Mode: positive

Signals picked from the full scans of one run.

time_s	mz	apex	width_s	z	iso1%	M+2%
924	816.965	4.0e1	6	-	-	-
924	724.493	3.9e1	3	-	-	-
924	335.265	3.9e1	4	-	-	-
924	796.515	1.5e2	5	1	49	-
924	625.450	1.5e2	8	1	43	-
924	754.478	8.4e1	12	-	-	-
924	837.536	7.4e1	6	-	-	-
924	712.446	6.5e1	3	-	-	-
924	850.553	4.9e1	5	-	-	-
924	660.299	4.5e1	5	-	-	-
924	872.553	3.8e1	3	-	-	-
925	843.462	1.1e2	6	1	59	-
925	714.476	1.0e2	10	-	-	-
925	184.986	5.0e1	30	-	-	-
925	674.445	8.2e1	10	-	-	-
926	272.276	7.4e1	6	-	-	-
926	871.415	3.5e1	5	-	-	-
926	595.471	8.3e1	5	-	-	-
926	862.540	7.7e1	4	-	-	-
926	731.457	7.0e1	8	-	-	-
926	638.284	3.7e1	5	-	-	-
926	869.405	3.5e1	3	-	-	-
927	243.886	6.2e1	12	-	-	-
927	715.469	6.0e1	8	-	-	-
927	515.345	5.8e1	5	-	-	-
927	543.402	5.5e1	6	-	-	-
927	708.455	5.2e1	10	-	-	-
927	644.473	3.6e1	7	-	-	-
927	740.502	9.7e1	4	-	-	-
927	751.398	9.2e1	8	-	-	-
927	712.432	8.8e1	4	-	-	-
927	755.439	8.3e1	5	-	-	-
927	643.261	5.3e1	19	-	-	-
927	845.471	4.8e1	4	-	-	-
927	282.282	4.2e1	2	-	-	-
928	752.475	1.4e2	9	-	-	-
928	677.371	9.5e1	8	-	-	-
928	711.369	9.2e1	7	-	-	-
928	830.524	7.0e1	5	-	-	-
928	640.297	3.6e1	4	-	-	-
